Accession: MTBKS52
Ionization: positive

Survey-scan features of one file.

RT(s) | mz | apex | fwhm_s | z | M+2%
1023 | 641.555 | 3.4e1 | 4 | - | -
1023 | 103.954 | 2.3e1 | 10 | - | -
1023 | 628.554 | 4.3e1 | 6 | - | -
1023 | 1027.538 | 2.3e1 | 5 | - | -
1024 | 146.981 | 4.3e1 | 25 | - | -
1024 | 671.616 | 3.5e1 | 7 | - | -
1024 | 893.469 | 5.0e1 | 8 | - | -
1024 | 540.530 | 4.8e1 | 4 | - | -
1024 | 401.285 | 4.7e1 | 13 | - | -
1024 | 659.609 | 4.3e1 | 6 | - | -
1024 | 583.574 | 4.0e1 | 5 | - | -
1024 | 560.510 | 3.9e1 | 6 | - | -
1024 | 520.468 | 3.7e1 | 4 | - | -
1024 | 487.357 | 3.3e1 | 8 | - | -
1024 | 575.391 | 2.1e1 | 4 | - | -
1025 | 588.534 | 5.7e1 | 7 | - | -
1025 | 893.486 | 5.3e1 | 8 | - | -
1025 | 611.512 | 2.1e1 | 4 | - | -
1025 | 740.700 | 2.1e1 | 3 | - | -
1025 | 750.529 | 4.0e1 | 8 | - | -
1025 | 526.531 | 3.9e1 | 10 | - | -
1025 | 507.441 | 2.5e1 | 5 | - | -
1025 | 758.695 | 2.3e1 | 4 | - | -
1026 | 678.668 | 6.0e1 | 5 | - | -
1026 | 563.518 | 5.4e1 | 11 | - | -
1026 | 702.660 | 5.0e1 | 7 | - | -
1026 | 587.527 | 4.2e1 | 5 | - | -
1026 | 853.458 | 4.2e1 | 5 | - | -
1026 | 559.481 | 3.4e1 | 12 | - | -
1026 | 355.282 | 2.7e1 | 7 | - | -
1026 | 411.347 | 1.7e1 | 5 | - | -
1026 | 600.528 | 5.9e1 | 7 | - | -
1026 | 680.647 | 5.4e1 | 5 | - | -
1026 | 567.550 | 5.1e1 | 5 | - | -
1026 | 675.631 | 4.7e1 | 6 | - | -
1026 | 523.484 | 3.7e1 | 6 | - | -
1026 | 712.649 | 3.3e1 | 5 | - | -
1026 | 764.510 | 2.2e1 | 6 | - | -
1027 | 666.643 | 6.0e1 | 3 | - | -
1027 | 694.654 | 6.0e1 | 6 | - | -
1027 | 562.527 | 5.5e1 | 8 | - | -
1027 | 690.666 | 5.5e1 | 5 | - | -
1027 | 616.562 | 5.4e1 | 7 | - | -
1027 | 574.520 | 5.4e1 | 8 | - | -
1027 | 572.483 | 4.1e1 | 6 | - | -
1027 | 560.495 | 3.7e1 | 8 | - | -
1027 | 508.472 | 3.5e1 | 11 | - | -
1027 | 217.102 | 3.1e1 | 6 | - | -
1027 | 685.623 | 2.9e1 | 7 | - | -
1027 | 735.704 | 2.2e1 | 7 | - | -
1027 | 570.591 | 2.2e1 | 4 | - | -
1027 | 751.505 | 2.2e1 | 7 | - | -
1027 | 541.555 | 2.1e1 | 6 | - | -
1027 | 452.402 | 1.6e1 | 6 | - | -
1027 | 541.412 | 1.2e1 | 4 | - | -
1027 | 672.609 | 5.4e1 | 9 | - | -
1027 | 655.589 | 4.5e1 | 10 | - | -
1027 | 627.564 | 3.8e1 | 3 | - | -
1027 | 641.562 | 3.8e1 | 4 | - | -
1027 | 146.980 | 3.5e1 | 6 | - | -
1027 | 506.457 | 3.1e1 | 10 | - | -
1027 | 399.302 | 3.0e1 | 6 | - | -
1027 | 544.484 | 2.4e1 | 5 | - | -
1027 | 713.636 | 2.0e1 | 4 | - | -
1028 | 522.497 | 5.1e1 | 9 | - | -
1028 | 587.518 | 4.6e1 | 3 | - | -
1028 | 718.680 | 4.1e1 | 3 | - | -
1028 | 112.086 | 2.7e1 | 15 | - | -
1028 | 509.480 | 2.2e1 | 11 | - | -
1028 | 366.315 | 2.0e1 | 5 | - | -
1028 | 265.963 | 1.9e1 | 4 | - | -
1028 | 170.093 | 1.5e1 | 5 | - | -
1028 | 605.557 | 6.0e1 | 6 | - | -
1028 | 575.524 | 4.3e1 | 8 | - | -
1028 | 102.127 | 3.9e1 | 39 | - | -
1028 | 689.650 | 3.6e1 | 2 | - | -
1028 | 570.482 | 3.4e1 | 4 | - | -
1028 | 498.494 | 2.6e1 | 8 | - | -
1028 | 480.445 | 2.6e1 | 6 | - | -
1029 | 647.605 | 5.9e1 | 5 | - | -
1029 | 589.541 | 5.4e1 | 7 | - | -
1029 | 631.589 | 4.9e1 | 4 | - | -
1029 | 673.620 | 4.6e1 | 9 | - | -
1029 | 586.515 | 4.3e1 | 7 | - | -
1029 | 217.106 | 2.5e1 | 5 | - | -
1029 | 424.357 | 1.8e1 | 5 | - | -
1029 | 536.500 | 5.4e1 | 11 | - | -
1029 | 510.489 | 4.3e1 | 5 | - | -
1029 | 628.564 | 4.2e1 | 4 | - | -
1029 | 679.661 | 3.9e1 | 9 | - | -
1029 | 546.499 | 3.8e1 | 7 | - | -
1029 | 691.672 | 3.1e1 | 4 | - | -
1029 | 537.496 | 3.1e1 | 4 | - | -
1029 | 273.161 | 3.0e1 | 4 | - | -
1029 | 129.988 | 2.6e1 | 14 | - | -
1029 | 505.438 | 2.2e1 | 4 | - | -
1029 | 755.691 | 1.7e1 | 4 | - | -
1030 | 684.612 | 4.1e1 | 6 | - | -
1030 | 708.510 | 3.8e1 | 3 | - | -
1030 | 380.330 | 2.7e1 | 5 | - | -
1030 | 492.447 | 2.2e1 | 4 | - | -
1030 | 393.298 | 2.1e1 | 4 | - | -
1030 | 776.772 | 1.8e1 | 4 | - | -
1030 | 659.609 | 4.9e1 | 4 | - | -
1030 | 561.501 | 4.2e1 | 4 | - | -
1030 | 146.984 | 3.7e1 | 4 | - | -
1030 | 521.470 | 3.6e1 | 6 | - | -
1030 | 698.631 | 3.4e1 | 8 | - | -
1030 | 523.492 | 3.3e1 | 8 | - | -
1030 | 653.691 | 2.3e1 | 4 | - | -
1031 | 182.190 | 5.9e1 | 8 | - | -
1031 | 562.518 | 5.8e1 | 7 | - | -
1031 | 712.655 | 4.2e1 | 8 | 1 | -
1031 | 710.641 | 3.6e1 | 3 | - | -
1031 | 764.729 | 2.0e1 | 7 | - | -
1031 | 495.452 | 1.9e1 | 5 | - | -
1032 | 540.538 | 5.9e1 | 11 | - | -
1032 | 674.646 | 5.7e1 | 8 | - | -
1032 | 600.516 | 5.2e1 | 6 | - | -
1032 | 668.600 | 4.6e1 | 6 | - | -
1032 | 512.502 | 3.6e1 | 5 | - | -
1032 | 520.471 | 3.5e1 | 13 | - | -
1032 | 421.335 | 2.3e1 | 4 | - | -
1032 | 158.964 | 1.9e1 | 8 | - | -
1032 | 661.618 | 5.9e1 | 6 | - | -
1032 | 651.633 | 5.6e1 | 6 | - | -
1032 | 628.549 | 5.3e1 | 5 | - | -
1032 | 626.549 | 4.2e1 | 4 | - | -
1032 | 463.386 | 1.3e1 | 3 | - | -
1033 | 629.563 | 5.7e1 | 10 | - | -
1033 | 570.467 | 4.5e1 | 7 | - | -
1033 | 385.297 | 3.9e1 | 3 | - | -
1033 | 655.573 | 3.6e1 | 7 | - | -
1033 | 528.536 | 2.7e1 | 3 | - | -
1033 | 438.368 | 2.4e1 | 6 | - | -
1033 | 641.556 | 4.3e1 | 7 | - | -
1033 | 424.349 | 2.8e1 | 4 | - | -
1033 | 685.607 | 2.7e1 | 5 | - | -
1033 | 737.681 | 1.9e1 | 2 | - | -
1033 | 226.955 | 1.9e1 | 7 | - | -
1034 | 536.512 | 5.3e1 | 7 | - | -
1034 | 368.384 | 5.2e1 | 3 | - | -
1034 | 419.312 | 4.5e1 | 11 | - | -
1034 | 522.501 | 4.2e1 | 6 | - | -
1034 | 146.980 | 3.9e1 | 10 | - | -
1034 | 527.536 | 1.9e1 | 3 | - | -
1034 | 579.549 | 5.8e1 | 11 | - | -
1034 | 643.574 | 5.4e1 | 11 | - | -
1034 | 663.652 | 5.0e1 | 8 | - | -
1034 | 597.605 | 3.5e1 | 6 | - | -
1034 | 585.488 | 3.5e1 | 4 | - | -
1034 | 532.470 | 3.1e1 | 9 | - | -
1034 | 103.958 | 2.9e1 | 21 | - | -
1034 | 699.603 | 2.8e1 | 5 | - | -
1034 | 371.291 | 2.2e1 | 5 | - | -
1035 | 589.529 | 5.4e1 | 13 | - | -
1035 | 645.601 | 5.1e1 | 6 | - | -
1035 | 684.603 | 4.4e1 | 3 | - | -
1035 | 626.635 | 3.0e1 | 6 | - | -
1035 | 406.328 | 3.0e1 | 4 | - | -
1035 | 700.651 | 4.9e1 | 4 | - | -
1035 | 401.285 | 4.5e1 | 8 | - | -
1035 | 441.297 | 4.2e1 | 10 | - | -
1035 | 385.288 | 3.7e1 | 4 | - | -
1035 | 313.236 | 3.0e1 | 6 | - | -
1035 | 528.548 | 2.4e1 | 2 | - | -
1036 | 575.516 | 4.9e1 | 7 | - | -
1036 | 531.468 | 3.0e1 | 3 | - | -
1036 | 273.169 | 2.5e1 | 4 | - | -
1036 | 533.471 | 2.3e1 | 7 | - | -
1036 | 691.690 | 2.2e1 | 3 | - | -
1036 | 514.513 | 2.2e1 | 7 | - | -
1036 | 554.552 | 5.8e1 | 9 | - | -
1036 | 588.536 | 5.6e1 | 5 | - | -
1036 | 539.515 | 3.8e1 | 3 | - | -
1036 | 583.582 | 3.8e1 | 3 | - | -
1036 | 621.429 | 3.3e1 | 3 | - | -
1036 | 470.473 | 1.5e1 | 4 | - | -
1037 | 577.542 | 5.6e1 | 13 | - | -
1037 | 601.522 | 4.7e1 | 4 | - | -
1037 | 615.541 | 4.7e1 | 7 | - | -
1037 | 683.614 | 3.2e1 | 9 | - | -
1037 | 959.556 | 4.6e1 | 5 | - | -
1037 | 441.304 | 4.0e1 | 4 | - | -
1037 | 510.494 | 3.6e1 | 4 | - | -
1037 | 559.486 | 2.8e1 | 5 | - | -
1037 | 691.477 | 1.7e1 | 5 | - | -
1038 | 649.621 | 5.0e1 | 7 | - | -
1038 | 565.524 | 4.9e1 | 3 | - | -
1038 | 561.508 | 3.5e1 | 4 | - | -
1038 | 844.622 | 3.4e1 | 8 | - | -
1038 | 523.482 | 2.7e1 | 4 | - | -
1038 | 473.345 | 2.2e1 | 5 | - | -
1038 | 457.340 | 1.9e1 | 4 | - | -
1038 | 688.649 | 5.4e1 | 5 | - | -
1038 | 406.322 | 3.4e1 | 9 | - | -
1038 | 711.527 | 3.2e1 | 4 | - | -
1038 | 701.656 | 3.1e1 | 3 | - | -
1038 | 468.384 | 2.5e1 | 5 | - | -
1038 | 731.456 | 2.0e1 | 3 | - | -
1038 | 493.444 | 2.0e1 | 3 | - | -
1039 | 587.512 | 4.2e1 | 12 | - | -
1039 | 487.358 | 4.1e1 | 11 | - | -
1039 | 443.321 | 3.8e1 | 5 | - | -
1039 | 517.443 | 2.9e1 | 5 | - | -
1039 | 707.475 | 3.6e1 | 4 | - | -
1039 | 586.501 | 3.5e1 | 7 | - | -
1039 | 512.516 | 3.3e1 | 2 | - | -
1039 | 679.662 | 3.1e1 | 6 | - | -
1039 | 508.474 | 3.1e1 | 5 | - | -
1039 | 518.455 | 2.7e1 | 2 | - | -
1040 | 681.489 | 5.4e1 | 4 | - | -
1040 | 628.566 | 5.1e1 | 10 | - | -
1040 | 575.522 | 4.5e1 | 4 | - | -
1040 | 721.505 | 2.7e1 | 5 | - | -
1040 | 725.633 | 2.1e1 | 5 | - | -
1040 | 512.405 | 1.8e1 | 2 | - | -
1040 | 335.274 | 1.7e1 | 6 | - | -
1040 | 701.398 | 5.5e1 | 7 | 1 | -
1040 | 675.636 | 5.1e1 | 4 | - | -
1040 | 714.666 | 4.7e1 | 6 | - | -
1040 | 540.530 | 4.2e1 | 3 | - | -
1040 | 445.318 | 3.8e1 | 4 | - | -
1040 | 726.651 | 3.2e1 | 6 | - | -
1040 | 626.542 | 2.4e1 | 5 | - | -
1040 | 747.728 | 1.5e1 | 4 | - | -
1041 | 616.574 | 5.2e1 | 7 | - | -
1041 | 522.485 | 5.2e1 | 5 | - | -
1041 | 613.537 | 3.9e1 | 5 | - | -
1041 | 621.425 | 3.2e1 | 2 | - | -
1041 | 639.550 | 3.0e1 | 10 | - | -
1041 | 571.499 | 2.4e1 | 4 | - | -
1041 | 642.583 | 4.6e1 | 4 | - | -
1041 | 680.682 | 4.0e1 | 6 | - | -
1041 | 539.521 | 3.8e1 | 6 | - | -
1041 | 525.503 | 3.1e1 | 5 | - | -
1041 | 705.522 | 2.9e1 | 4 | - | -
1041 | 544.470 | 2.1e1 | 9 | - | -
1041 | 504.432 | 1.8e1 | 7 | - | -
1042 | 716.676 | 3.9e1 | 5 | - | -
1042 | 265.965 | 2.7e1 | 5 | - | -
1042 | 514.534 | 2.2e1 | 4 | - | -
1042 | 631.579 | 5.7e1 | 9 | - | -
1042 | 553.534 | 4.5e1 | 6 | - | -
1042 | 484.385 | 2.8e1 | 6 | - | -
1043 | 686.629 | 5.0e1 | 6 | - | -
1043 | 689.657 | 3.9e1 | 9 | - | -
1043 | 656.597 | 5.5e1 | 7 | - | -
1043 | 654.593 | 5.2e1 | 5 | - | -
1043 | 600.531 | 4.9e1 | 17 | - | -
1043 | 526.514 | 4.2e1 | 5 | - | -
1043 | 421.337 | 2.2e1 | 5 | - | -
1043 | 261.130 | 2.0e1 | 4 | - | -
1043 | 530.450 | 1.7e1 | 7 | - | -
1043 | 336.306 | 1.2e1 | 3 | - | -
1044 | 649.633 | 5.8e1 | 9 | - | -
1044 | 652.659 | 5.5e1 | 3 | - | -
1044 | 510.490 | 4.5e1 | 4 | - | -
1044 | 673.629 | 4.0e1 | 6 | - | -
1044 | 721.677 | 2.9e1 | 3 | - | -
1044 | 480.444 | 2.3e1 | 6 | - | -
1044 | 595.583 | 6.0e1 | 27 | - | -
1044 | 574.519 | 5.2e1 | 10 | - | -
1044 | 661.613 | 5.0e1 | 9 | - | -
1044 | 371.272 | 3.8e1 | 9 | - | -
1044 | 730.693 | 3.4e1 | 5 | - | -
1044 | 399.303 | 2.8e1 | 5 | - | -
1044 | 774.747 | 2.5e1 | 4 | - | -
1044 | 129.988 | 2.3e1 | 6 | - | -
1045 | 524.508 | 5.6e1 | 17 | - | -
1045 | 702.667 | 4.8e1 | 4 | - | -
1045 | 401.291 | 4.7e1 | 5 | - | -
1045 | 549.503 | 4.5e1 | 18 | - | -
1045 | 612.540 | 3.8e1 | 6 | - | -
1045 | 559.476 | 2.9e1 | 5 | - | -
1045 | 419.319 | 1.9e1 | 4 | - | -
1045 | 438.389 | 1.5e1 | 3 | - | -
1045 | 690.667 | 5.8e1 | 6 | - | -
1045 | 536.507 | 5.8e1 | 5 | - | -
1045 | 551.521 | 4.8e1 | 13 | - | -
1045 | 522.491 | 4.5e1 | 16 | - | -
1045 | 357.259 | 4.3e1 | 7 | - | -
1045 | 614.546 | 4.0e1 | 3 | - | -
1045 | 557.453 | 2.9e1 | 5 | - | -
1045 | 528.405 | 2.5e1 | 5 | - | -
1045 | 518.457 | 2.3e1 | 3 | - | -
1046 | 686.646 | 4.8e1 | 10 | - | -
1046 | 560.503 | 4.7e1 | 20 | - | -
1046 | 689.628 | 3.8e1 | 3 | - | -
1046 | 708.702 | 3.6e1 | 8 | - | -
1046 | 545.464 | 3.4e1 | 9 | - | -
1046 | 573.508 | 2.9e1 | 3 | - | -
1046 | 760.711 | 2.8e1 | 9 | - | -
1046 | 519.455 | 2.3e1 | 6 | - | -
1046 | 158.964 | 1.5e1 | 3 | - | -
1046 | 699.625 | 3.5e1 | 6 | - | -
1046 | 677.674 | 3.4e1 | 7 | - | -
1046 | 542.569 | 2.6e1 | 5 | - | -
1047 | 672.613 | 5.9e1 | 9 | - | -
1047 | 642.574 | 5.2e1 | 5 | - | -
1047 | 523.496 | 4.2e1 | 9 | - | -
1047 | 559.486 | 4.1e1 | 5 | - | -
1047 | 520.469 | 3.6e1 | 3 | - | -
1047 | 217.106 | 2.9e1 | 12 | - | -
1047 | 611.502 | 2.6e1 | 6 | - | -
1047 | 514.533 | 2.1e1 | 5 | - | -
1047 | 776.555 | 1.2e1 | 4 | - | -
1047 | 589.541 | 5.1e1 | 8 | - | -
1047 | 586.524 | 4.4e1 | 13 | - | -
1047 | 683.613 | 3.6e1 | 3 | - | -
1047 | 533.353 | 2.3e1 | 6 | - | -
1047 | 693.478 | 1.8e1 | 5 | - | -
1047 | 686.206 | 1.5e1 | 3 | - | -
1048 | 601.529 | 5.5e1 | 8 | - | -
1048 | 508.467 | 3.8e1 | 4 | - | -
1048 | 273.166 | 3.2e1 | 7 | - | -
1048 | 677.517 | 3.1e1 | 4 | - | -
1048 | 102.093 | 2.8e1 | 5 | - | -
1048 | 406.331 | 2.4e1 | 3 | - | -
1048 | 497.477 | 1.6e1 | 3 | - | -
1048 | 579.555 | 5.8e1 | 12 | - | -
1048 | 661.633 | 3.9e1 | 5 | - | -
1048 | 509.476 | 2.6e1 | 4 | - | -
1048 | 528.536 | 2.4e1 | 6 | - | -
1048 | 667.697 | 1.9e1 | 5 | - | -
1048 | 475.389 | 1.7e1 | 5 | - | -
1048 | 727.674 | 1.4e1 | 5 | - | -
1049 | 704.676 | 5.5e1 | 7 | - | -
1049 | 657.584 | 4.2e1 | 4 | - | -
1049 | 429.311 | 2.8e1 | 6 | - | -
1049 | 612.635 | 2.7e1 | 4 | - | -
1049 | 752.697 | 2.4e1 | 6 | - | -
1049 | 741.698 | 2.2e1 | 5 | - | -
1049 | 424.367 | 2.1e1 | 7 | - | -
1049 | 484.481 | 1.8e1 | 5 | - | -
1049 | 692.672 | 5.5e1 | 9 | - | -
1049 | 720.681 | 4.7e1 | 4 | - | -
1049 | 742.505 | 3.2e1 | 4 | - | -
1049 | 112.083 | 1.9e1 | 6 | - | -
1050 | 684.621 | 5.1e1 | 6 | - | -
1050 | 588.537 | 4.9e1 | 3 | - | -
1050 | 767.498 | 4.8e1 | 4 | - | -
1050 | 686.433 | 4.0e1 | 7 | - | -
1050 | 834.458 | 3.6e1 | 3 | - | -
1050 | 520.478 | 3.2e1 | 7 | - | -
1050 | 733.426 | 3.1e1 | 3 | - | -
1050 | 796.714 | 2.8e1 | 7 | - | -
1050 | 380.339 | 1.5e1 | 4 | - | -
1050 | 491.413 | 1.5e1 | 6 | - | -
1050 | 617.565 | 5.3e1 | 8 | - | -
1050 | 629.558 | 4.8e1 | 16 | - | -
1050 | 671.616 | 4.6e1 | 6 | - | -
1050 | 668.611 | 4.0e1 | 3 | - | -
1050 | 669.596 | 3.7e1 | 9 | - | -
1050 | 547.481 | 3.7e1 | 6 | - | -
1050 | 512.509 | 3.5e1 | 6 | - | -
1050 | 339.347 | 2.6e1 | 7 | - | -
1050 | 541.533 | 2.5e1 | 4 | - | -
1050 | 519.469 | 2.4e1 | 6 | - | -
1050 | 711.621 | 2.0e1 | 5 | - | -
1050 | 685.195 | 1.9e1 | 7 | - | -
1050 | 575.402 | 1.7e1 | 5 | - | -
1051 | 663.635 | 5.9e1 | 8 | - | -
1051 | 630.583 | 5.3e1 | 2 | - | -
1051 | 536.502 | 5.0e1 | 4 | - | -
1051 | 698.636 | 4.2e1 | 9 | - | -
1051 | 705.529 | 3.3e1 | 6 | - | -
1051 | 482.447 | 3.3e1 | 9 | - | -
1051 | 675.655 | 3.2e1 | 4 | - | -
1051 | 587.509 | 4.7e1 | 6 | - | -
1051 | 692.694 | 4.6e1 | 3 | - | -
1051 | 551.529 | 4.2e1 | 3 | - | -
1051 | 730.681 | 3.8e1 | 5 | - | -
1051 | 445.317 | 3.3e1 | 5 | - | -
1051 | 527.417 | 1.4e1 | 5 | - | -
1052 | 688.661 | 4.8e1 | 4 | - | -
1052 | 615.550 | 4.5e1 | 6 | - | -
1052 | 716.666 | 4.4e1 | 6 | - | -
1052 | 641.573 | 3.7e1 | 4 | - | -
1052 | 391.282 | 2.4e1 | 6 | - | -
1052 | 478.432 | 1.8e1 | 5 | - | -
1052 | 633.588 | 6.0e1 | 3 | - | -
1052 | 656.580 | 4.2e1 | 4 | - | -
1052 | 673.619 | 4.2e1 | 4 | - | -
1052 | 627.547 | 3.1e1 | 6 | - | -
1052 | 528.556 | 2.0e1 | 5 | - | -
1053 | 182.191 | 5.8e1 | 11 | - | -
1053 | 696.624 | 5.2e1 | 4 | - | -
1053 | 647.614 | 5.0e1 | 3 | - | -
1053 | 542.551 | 3.2e1 | 4 | - | -
1053 | 523.472 | 3.1e1 | 6 | - | -
1053 | 738.678 | 2.9e1 | 9 | - | -
1053 | 847.641 | 1.2e1 | 5 | - | -
1053 | 548.511 | 6.0e1 | 6 | - | -
1053 | 609.601 | 5.7e1 | 3 | - | -
1053 | 690.646 | 5.1e1 | 5 | - | -
1053 | 551.515 | 5.0e1 | 7 | - | -
1053 | 546.479 | 4.1e1 | 6 | - | -
1053 | 512.502 | 3.2e1 | 9 | - | -
1053 | 747.723 | 2.0e1 | 3 | - | -
